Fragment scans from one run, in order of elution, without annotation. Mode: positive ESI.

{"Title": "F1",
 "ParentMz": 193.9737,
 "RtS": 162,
 "peak_list": [[58.0658, 27], [107.0493, 19], [135.0439, 100]]}

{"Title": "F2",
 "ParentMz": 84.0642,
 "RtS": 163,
 "peak_list": [[56.0502, 100], [60.9584, 5], [72.0283, 9]]}

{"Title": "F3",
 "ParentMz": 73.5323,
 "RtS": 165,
 "peak_list": [[50.1792, 4], [56.0501, 100], [57.0341, 42], [71.0297, 18]]}

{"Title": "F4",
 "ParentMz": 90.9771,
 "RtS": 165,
 "peak_list": [[56.9655, 100], [79.0183, 14], [88.0235, 9]]}

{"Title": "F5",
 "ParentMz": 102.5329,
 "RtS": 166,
 "peak_list": [[56.9655, 100], [70.0131, 9], [79.0184, 41], [88.0235, 19]]}

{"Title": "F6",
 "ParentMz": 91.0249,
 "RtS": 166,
 "peak_list": [[56.9655, 100], [70.0131, 4], [79.0184, 15], [88.0235, 3]]}

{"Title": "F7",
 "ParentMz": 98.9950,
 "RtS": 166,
 "peak_list": [[56.0500, 3], [56.9655, 100], [60.0451, 3], [71.0496, 14], [71.0609, 4], [72.0451, 3], [72.9377, 6], [77.9993, 5], [81.0702, 4], [87.0045, 59], [88.0050, 4], [90.9482, 5], [96.0098, 4], [97.0092, 2]]}

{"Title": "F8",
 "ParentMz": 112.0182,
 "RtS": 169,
 "peak_list": [[56.0502, 3], [56.9655, 40], [61.0402, 18], [68.0080, 27], [70.9424, 11], [74.0968, 3], [77.0133, 69], [84.0811, 4], [86.0185, 21], [88.0047, 3], [89.0023, 100], [95.0240, 4], [97.0100, 3], [98.0075, 63]]}

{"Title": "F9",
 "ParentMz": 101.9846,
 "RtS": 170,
 "peak_list": [[56.9655, 100], [70.0131, 14], [79.0183, 54], [88.0235, 27]]}

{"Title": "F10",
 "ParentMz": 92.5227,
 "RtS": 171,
 "peak_list": [[60.9583, 100], [81.0145, 16], [90.0197, 5]]}

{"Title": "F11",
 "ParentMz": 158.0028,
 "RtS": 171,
 "peak_list": [[56.9655, 3], [78.9975, 21], [97.0079, 62], [106.9921, 55], [120.0235, 3], [125.0025, 100], [130.0079, 6], [148.0183, 6], [158.0023, 3]]}

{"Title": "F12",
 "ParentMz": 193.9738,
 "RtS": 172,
 "peak_list": [[58.0658, 27], [107.0493, 18], [135.0439, 100]]}

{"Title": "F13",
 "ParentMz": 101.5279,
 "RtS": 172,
 "peak_list": [[56.9654, 100], [70.0131, 19], [79.0183, 57], [88.0235, 17]]}

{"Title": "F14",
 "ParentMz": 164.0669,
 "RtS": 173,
 "peak_list": [[81.9454, 4], [82.0143, 10], [84.9601, 8], [100.0245, 100], [116.9661, 4], [117.9663, 10], [118.0350, 21], [123.0402, 11], [139.0293, 4], [139.9817, 9], [140.0298, 5], [140.9818, 22], [141.0248, 58], [164.0697, 4]]}

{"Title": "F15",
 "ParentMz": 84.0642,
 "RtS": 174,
 "peak_list": [[56.0502, 100], [60.9583, 9], [67.0550, 3], [72.0284, 4]]}

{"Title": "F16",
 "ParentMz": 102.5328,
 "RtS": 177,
 "peak_list": [[56.9655, 100], [70.0131, 10], [79.0183, 40], [88.0235, 23]]}

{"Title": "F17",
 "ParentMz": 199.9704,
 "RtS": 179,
 "peak_list": [[55.9351, 7], [128.9507, 9], [135.9452, 4], [146.9612, 6], [158.9607, 3], [158.9703, 4], [174.9846, 4], [176.9804, 100], [181.9856, 6], [194.9910, 16]]}

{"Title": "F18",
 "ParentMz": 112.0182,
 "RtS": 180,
 "peak_list": [[56.9654, 31], [61.0403, 15], [68.0080, 20], [70.0655, 4], [70.9424, 12], [77.0133, 69], [79.9970, 4], [84.0449, 3], [84.0813, 4], [86.0186, 19], [88.0048, 4], [88.9527, 3], [89.0023, 100], [98.0075, 65]]}

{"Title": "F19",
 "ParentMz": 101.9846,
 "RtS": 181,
 "peak_list": [[56.9655, 100], [70.0131, 14], [79.0183, 53], [88.0235, 23]]}

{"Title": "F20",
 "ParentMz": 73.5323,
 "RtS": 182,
 "peak_list": [[52.0319, 5], [55.0550, 6], [56.0501, 100], [57.0341, 41], [60.8764, 5], [71.0297, 10], [71.3905, 5]]}

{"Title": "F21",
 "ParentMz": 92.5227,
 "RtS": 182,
 "peak_list": [[60.5017, 9], [60.9583, 100], [66.7225, 6], [69.9135, 6], [70.4565, 5], [71.3104, 11], [78.5120, 8], [81.0150, 12]]}

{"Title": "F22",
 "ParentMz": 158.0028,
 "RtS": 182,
 "peak_list": [[56.9655, 4], [78.9975, 22], [97.0079, 67], [106.9921, 59], [120.0236, 4], [125.0025, 100], [130.0079, 5], [148.0182, 7], [158.0029, 3]]}

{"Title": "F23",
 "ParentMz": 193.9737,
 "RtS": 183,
 "peak_list": [[58.0658, 24], [107.0493, 17], [135.0439, 100]]}

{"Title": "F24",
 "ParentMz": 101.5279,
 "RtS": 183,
 "peak_list": [[56.9654, 100], [70.0131, 19], [79.0183, 55], [88.0235, 16]]}

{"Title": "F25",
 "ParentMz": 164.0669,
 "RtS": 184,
 "peak_list": [[56.9654, 7], [82.0143, 17], [84.9599, 4], [100.0247, 100], [105.0338, 9], [116.9661, 5], [117.9661, 8], [118.0351, 22], [123.0404, 10], [130.0202, 4], [139.9818, 8], [140.0295, 4], [140.9817, 23], [141.0247, 57]]}

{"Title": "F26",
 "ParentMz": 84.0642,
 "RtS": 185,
 "peak_list": [[56.0502, 100], [60.9583, 5], [72.0286, 4]]}

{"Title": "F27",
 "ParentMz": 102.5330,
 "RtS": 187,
 "peak_list": [[56.9655, 100], [70.0131, 11], [79.0183, 48], [88.0235, 21]]}

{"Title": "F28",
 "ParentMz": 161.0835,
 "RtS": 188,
 "peak_list": [[56.9655, 44], [60.9585, 6], [72.0813, 5], [72.9377, 5], [78.9505, 16], [84.9601, 25], [95.0858, 5], [97.9919, 12], [102.9709, 4], [113.9638, 5], [114.9709, 24], [120.0240, 4], [137.9865, 39], [138.0340, 100]]}

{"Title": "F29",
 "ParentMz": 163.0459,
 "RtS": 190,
 "peak_list": [[80.9455, 30], [84.9601, 14], [98.9559, 10], [105.0336, 4], [116.9663, 51], [122.0192, 6], [138.0340, 7], [139.9820, 100], [140.0296, 97], [163.0457, 43]]}

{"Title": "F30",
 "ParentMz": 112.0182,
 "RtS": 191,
 "peak_list": [[56.0026, 3], [56.9655, 51], [61.0404, 16], [68.0081, 30], [68.0501, 3], [70.9425, 7], [77.0132, 73], [84.0814, 5], [86.0185, 26], [89.0023, 100], [98.0076, 71]]}

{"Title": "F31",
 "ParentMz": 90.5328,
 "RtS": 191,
 "peak_list": [[56.9655, 100], [70.0131, 7], [72.0812, 7], [79.0183, 24]]}

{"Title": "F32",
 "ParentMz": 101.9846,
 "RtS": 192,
 "peak_list": [[56.9655, 100], [70.0131, 14], [79.0183, 52], [88.0235, 26]]}

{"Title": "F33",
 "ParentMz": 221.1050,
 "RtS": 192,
 "peak_list": [[84.9601, 2], [90.9770, 36], [156.9740, 12], [174.9847, 100], [179.9900, 8], [198.0008, 42]]}

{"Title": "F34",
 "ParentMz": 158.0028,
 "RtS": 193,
 "peak_list": [[56.9655, 4], [78.9975, 21], [97.0079, 71], [106.9921, 61], [120.0237, 5], [125.0025, 100], [130.0077, 7], [148.0182, 7], [158.0027, 2]]}

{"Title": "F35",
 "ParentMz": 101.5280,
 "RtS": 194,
 "peak_list": [[56.9655, 100], [70.0131, 19], [79.0183, 55], [88.0235, 16]]}

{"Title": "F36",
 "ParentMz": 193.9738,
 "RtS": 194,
 "peak_list": [[56.9655, 3], [58.0658, 27], [107.0493, 18], [135.0440, 100]]}

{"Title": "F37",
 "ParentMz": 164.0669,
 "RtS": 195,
 "peak_list": [[56.9656, 8], [72.0813, 10], [82.0142, 18], [100.0246, 100], [105.0339, 3], [116.9663, 7], [117.9659, 9], [118.0350, 21], [123.0401, 13], [128.0812, 16], [139.9825, 7], [140.0293, 4], [140.9820, 13], [141.0248, 48]]}

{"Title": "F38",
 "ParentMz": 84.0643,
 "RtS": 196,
 "peak_list": [[56.0502, 100], [57.0705, 25], [60.9583, 3], [67.0547, 4]]}

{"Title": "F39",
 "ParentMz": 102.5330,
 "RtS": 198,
 "peak_list": [[56.9655, 100], [70.0132, 10], [79.0184, 42], [88.0235, 18]]}

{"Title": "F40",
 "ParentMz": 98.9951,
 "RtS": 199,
 "peak_list": [[56.9655, 100], [71.0495, 6], [71.0607, 4], [72.9376, 3], [81.0453, 5], [81.0704, 4], [87.0045, 22]]}

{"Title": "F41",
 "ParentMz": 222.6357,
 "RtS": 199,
 "peak_list": [[72.0813, 27], [158.9697, 7], [174.9848, 4], [176.9804, 100], [181.9857, 7], [194.9911, 14], [199.9964, 69], [212.0953, 3]]}

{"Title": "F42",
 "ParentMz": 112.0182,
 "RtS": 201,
 "peak_list": [[56.9655, 43], [61.0403, 18], [68.0080, 37], [70.9421, 7], [71.0672, 6], [71.0706, 6], [77.0133, 95], [86.0184, 25], [88.0045, 6], [88.9440, 3], [89.0022, 100], [95.0244, 5], [98.0074, 51]]}

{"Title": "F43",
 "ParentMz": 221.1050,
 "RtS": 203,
 "peak_list": [[84.9601, 2], [90.9770, 36], [156.9741, 11], [174.9846, 100], [179.9901, 7], [198.0007, 38]]}

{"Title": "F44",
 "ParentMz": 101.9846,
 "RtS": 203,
 "peak_list": [[56.9655, 100], [70.0131, 13], [79.0183, 50], [88.0235, 25]]}

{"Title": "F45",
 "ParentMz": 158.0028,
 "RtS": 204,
 "peak_list": [[56.9655, 6], [60.9872, 2], [78.9975, 24], [97.0079, 69], [106.9921, 56], [112.0760, 3], [120.0239, 4], [125.0025, 100], [130.0079, 7], [148.0184, 8], [158.0028, 2]]}

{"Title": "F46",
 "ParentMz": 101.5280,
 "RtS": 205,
 "peak_list": [[56.9654, 100], [70.0131, 19], [79.0183, 56], [88.0235, 16]]}

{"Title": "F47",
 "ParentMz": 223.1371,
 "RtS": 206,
 "peak_list": [[72.0813, 43], [158.9695, 7], [174.9848, 4], [176.9803, 100], [181.9856, 7], [189.0794, 2], [193.1220, 2], [194.9910, 13], [199.9963, 71], [211.1278, 2], [212.0955, 4]]}

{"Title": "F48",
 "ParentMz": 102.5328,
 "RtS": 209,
 "peak_list": [[56.9655, 100], [70.0131, 13], [79.0183, 38], [88.0235, 18]]}

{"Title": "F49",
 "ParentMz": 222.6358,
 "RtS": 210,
 "peak_list": [[55.0549, 2], [72.0813, 57], [158.9696, 7], [174.9848, 4], [176.9803, 100], [181.9856, 9], [189.0796, 2], [193.1221, 4], [194.9910, 12], [199.9963, 73], [211.1276, 5], [212.0953, 6]]}

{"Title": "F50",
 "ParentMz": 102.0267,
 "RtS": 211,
 "peak_list": [[56.9655, 100], [70.0131, 14], [79.0183, 51], [88.0235, 22]]}

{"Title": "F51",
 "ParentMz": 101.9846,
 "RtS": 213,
 "peak_list": [[56.9655, 100], [70.0131, 14], [79.0183, 51], [88.0235, 27]]}

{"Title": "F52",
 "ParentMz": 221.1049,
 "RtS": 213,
 "peak_list": [[56.9656, 3], [90.9770, 38], [156.9740, 12], [174.9847, 100], [179.9902, 8], [198.0008, 40]]}

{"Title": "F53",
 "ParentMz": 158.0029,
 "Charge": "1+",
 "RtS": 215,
 "peak_list": [[56.9654, 6], [60.9872, 2], [78.9975, 24], [97.0079, 71], [106.9921, 63], [112.0758, 2], [113.0599, 2], [120.0237, 5], [125.0025, 100], [130.0079, 9], [148.0182, 10], [158.0028, 3]]}

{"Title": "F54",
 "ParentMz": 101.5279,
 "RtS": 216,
 "peak_list": [[56.9654, 100], [70.0131, 19], [79.0183, 54], [88.0235, 16]]}

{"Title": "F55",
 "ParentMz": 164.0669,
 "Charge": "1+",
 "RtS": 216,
 "peak_list": [[56.9656, 10], [70.9517, 4], [82.0142, 21], [100.0246, 100], [117.9660, 8], [118.0349, 24], [120.0332, 4], [123.0405, 14], [129.0382, 3], [139.9820, 4], [140.0298, 7], [140.9817, 16], [141.0244, 42], [141.0500, 4]]}

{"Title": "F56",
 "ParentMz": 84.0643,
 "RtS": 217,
 "peak_list": [[56.0502, 100], [57.0706, 11], [60.9584, 3]]}

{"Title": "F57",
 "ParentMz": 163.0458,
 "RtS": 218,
 "peak_list": [[56.9654, 4], [80.9455, 24], [84.9600, 9], [98.9558, 5], [105.0338, 3], [116.9662, 41], [120.0332, 4], [122.0192, 8], [129.0387, 4], [138.0344, 9], [139.9820, 66], [140.0297, 100], [163.0457, 48]]}

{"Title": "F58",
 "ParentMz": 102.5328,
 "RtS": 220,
 "peak_list": [[56.9655, 100], [70.0131, 12], [79.0184, 45], [88.0235, 21]]}

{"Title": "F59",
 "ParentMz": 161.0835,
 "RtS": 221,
 "peak_list": [[56.9656, 34], [60.9582, 11], [69.0703, 5], [72.9376, 4], [78.9503, 13], [84.9600, 25], [105.0707, 4], [113.9640, 12], [114.0918, 5], [114.9711, 18], [120.0240, 4], [137.9864, 32], [138.0340, 100], [161.0836, 4]]}

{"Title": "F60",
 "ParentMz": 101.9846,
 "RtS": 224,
 "peak_list": [[56.9655, 100], [70.0131, 12], [79.0183, 49], [88.0235, 23]]}

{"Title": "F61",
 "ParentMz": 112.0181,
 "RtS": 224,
 "peak_list": [[56.9655, 43], [61.0404, 25], [68.0081, 35], [70.9423, 8], [77.0133, 69], [84.0813, 7], [86.0183, 33], [89.0023, 100], [97.0097, 5], [98.0075, 55]]}

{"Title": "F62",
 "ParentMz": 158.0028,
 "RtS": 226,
 "peak_list": [[56.9655, 5], [78.9975, 25], [97.0078, 74], [106.9921, 64], [112.0757, 2], [112.1123, 2], [120.0236, 5], [125.0024, 100], [130.0080, 8], [148.0181, 10], [158.0026, 3]]}

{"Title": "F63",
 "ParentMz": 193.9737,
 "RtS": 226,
 "peak_list": [[58.0658, 25], [107.0493, 19], [135.0439, 100], [176.0701, 2]]}

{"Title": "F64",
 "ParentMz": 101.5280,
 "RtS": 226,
 "peak_list": [[56.9654, 100], [70.0130, 18], [79.0183, 53], [88.0234, 16]]}

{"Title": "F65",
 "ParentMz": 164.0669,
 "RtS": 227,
 "peak_list": [[56.9654, 8], [81.9451, 3], [82.0139, 14], [100.0246, 100], [107.0489, 2], [116.9663, 3], [117.9659, 8], [118.0349, 21], [123.0403, 13], [136.0758, 2], [140.0294, 3], [140.9819, 12], [141.0246, 40], [141.0498, 7]]}

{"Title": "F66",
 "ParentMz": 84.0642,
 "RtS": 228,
 "peak_list": [[56.0501, 100], [60.9583, 5], [70.9676, 10]]}

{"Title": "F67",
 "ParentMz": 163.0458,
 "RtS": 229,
 "peak_list": [[57.0706, 2], [80.9455, 20], [84.9601, 8], [98.9560, 5], [105.0338, 4], [116.9663, 29], [122.0191, 7], [138.0342, 8], [139.9820, 56], [140.0297, 100], [163.0456, 49]]}

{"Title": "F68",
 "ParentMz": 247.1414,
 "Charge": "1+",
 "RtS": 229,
 "peak_list": [[56.9653, 3], [69.0704, 2], [80.9683, 2], [84.9603, 3], [124.0869, 89], [143.9963, 2], [148.0872, 2], [182.9557, 8], [191.9417, 11], [200.9479, 3], [200.9661, 3], [203.9315, 2], [220.1306, 24], [247.1418, 100]]}

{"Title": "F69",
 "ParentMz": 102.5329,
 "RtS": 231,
 "peak_list": [[56.9655, 100], [70.0131, 9], [79.0183, 47], [88.0235, 23]]}

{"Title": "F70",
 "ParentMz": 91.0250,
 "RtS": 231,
 "peak_list": [[56.9655, 100], [70.0133, 3], [73.0845, 4], [77.0135, 2], [79.0183, 10], [88.0237, 13]]}

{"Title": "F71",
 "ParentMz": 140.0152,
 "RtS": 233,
 "peak_list": [[56.9655, 26], [57.9355, 3], [74.0970, 100], [80.9455, 6], [114.0891, 11], [116.9652, 15], [116.9730, 6]]}

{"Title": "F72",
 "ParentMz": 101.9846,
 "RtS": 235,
 "peak_list": [[56.9655, 100], [70.0131, 17], [79.0183, 59], [88.0235, 26]]}

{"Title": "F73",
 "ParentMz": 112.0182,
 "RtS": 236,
 "peak_list": [[56.9656, 50], [61.0404, 18], [68.0080, 31], [73.0394, 3], [77.0132, 100], [84.0813, 5], [86.0185, 25], [89.0023, 77], [98.0074, 44]]}

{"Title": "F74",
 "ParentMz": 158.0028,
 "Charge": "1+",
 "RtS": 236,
 "peak_list": [[56.9655, 4], [60.9872, 2], [78.9975, 24], [97.0079, 72], [106.9921, 63], [112.0757, 4], [112.1122, 3], [120.0238, 7], [125.0025, 100], [130.0079, 10], [148.0182, 11], [158.0024, 4]]}

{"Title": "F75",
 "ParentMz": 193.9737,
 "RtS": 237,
 "peak_list": [[58.0658, 28], [107.0493, 22], [135.0440, 100]]}

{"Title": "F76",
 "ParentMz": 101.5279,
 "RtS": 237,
 "peak_list": [[56.9654, 100], [70.0131, 18], [79.0183, 54], [88.0235, 16]]}

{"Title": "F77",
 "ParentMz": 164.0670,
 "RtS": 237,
 "peak_list": [[82.0142, 14], [84.9602, 3], [100.0246, 100], [116.9659, 2], [117.9657, 3], [118.0350, 23], [118.0648, 3], [123.0152, 2], [123.0400, 15], [140.0293, 7], [140.9821, 13], [141.0246, 39], [141.0505, 4], [164.0692, 2]]}

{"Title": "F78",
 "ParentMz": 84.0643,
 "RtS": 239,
 "peak_list": [[56.0502, 100], [70.9670, 4], [70.9704, 5]]}

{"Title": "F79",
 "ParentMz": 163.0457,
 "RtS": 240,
 "peak_list": [[80.9455, 17], [84.9601, 6], [98.9559, 4], [105.0338, 3], [116.9662, 26], [122.0191, 6], [138.0339, 7], [139.9819, 47], [140.0296, 100], [163.0456, 54]]}

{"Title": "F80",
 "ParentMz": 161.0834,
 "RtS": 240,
 "peak_list": [[56.9654, 31], [60.9582, 6], [69.0701, 4], [72.9374, 4], [84.9601, 26], [97.9913, 6], [105.0701, 6], [113.9635, 5], [114.9714, 12], [119.0854, 4], [120.0230, 4], [137.9871, 23], [138.0340, 100], [161.0824, 4]]}

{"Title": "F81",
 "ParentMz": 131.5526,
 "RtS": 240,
 "peak_list": [[60.9871, 3], [78.9974, 5], [80.9931, 4], [86.0968, 36], [97.0079, 13], [99.0035, 51], [104.0085, 4], [122.0192, 100]]}

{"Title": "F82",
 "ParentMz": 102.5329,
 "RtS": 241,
 "peak_list": [[56.9655, 100], [70.0132, 12], [79.0184, 41], [88.0235, 23]]}

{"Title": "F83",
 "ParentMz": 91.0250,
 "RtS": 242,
 "peak_list": [[56.9654, 100], [65.0393, 2], [73.0847, 3], [77.0133, 7], [79.0184, 16], [88.0236, 6]]}

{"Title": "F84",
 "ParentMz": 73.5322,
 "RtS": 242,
 "peak_list": [[55.0552, 6], [56.0502, 100], [56.0583, 13], [57.0342, 31]]}

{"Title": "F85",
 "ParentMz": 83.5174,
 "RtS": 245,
 "peak_list": [[55.0549, 31], [56.0501, 100], [60.9581, 17], [66.0797, 18]]}

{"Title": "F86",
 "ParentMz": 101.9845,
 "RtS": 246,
 "peak_list": [[56.9655, 100], [70.0131, 15], [79.0183, 49], [88.0235, 27]]}

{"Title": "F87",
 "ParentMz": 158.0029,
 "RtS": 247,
 "peak_list": [[56.9654, 5], [78.9975, 23], [97.0078, 66], [106.9921, 58], [112.0757, 4], [112.1119, 3], [120.0233, 6], [125.0024, 100], [130.0080, 8], [148.0181, 10], [158.0026, 2]]}

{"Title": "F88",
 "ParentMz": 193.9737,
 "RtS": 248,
 "peak_list": [[58.0658, 25], [107.0493, 18], [135.0439, 100]]}

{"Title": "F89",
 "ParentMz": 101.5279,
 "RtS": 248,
 "peak_list": [[56.9654, 100], [70.0131, 17], [79.0183, 53], [88.0235, 16]]}

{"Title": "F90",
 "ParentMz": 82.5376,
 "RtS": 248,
 "peak_list": [[55.0550, 95], [56.9655, 100], [71.0297, 36]]}

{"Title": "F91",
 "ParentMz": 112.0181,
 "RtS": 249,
 "peak_list": [[56.9655, 57], [61.0403, 21], [68.0081, 21], [70.0656, 5], [70.9424, 6], [77.0133, 87], [84.0571, 4], [86.0185, 29], [88.0232, 6], [89.0023, 100], [98.0077, 62], [100.0295, 8]]}

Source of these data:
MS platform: Q Exactive Plus
Preparation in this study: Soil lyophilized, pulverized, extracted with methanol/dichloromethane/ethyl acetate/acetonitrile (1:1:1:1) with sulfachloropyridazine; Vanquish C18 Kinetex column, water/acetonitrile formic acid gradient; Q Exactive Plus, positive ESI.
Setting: city: Ladera Ranch
Material: backyard soil
Extract: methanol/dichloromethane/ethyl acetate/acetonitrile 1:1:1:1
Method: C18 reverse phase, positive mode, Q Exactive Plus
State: CA
Dataset: Universtiy of Oklahoma USA soils 2019
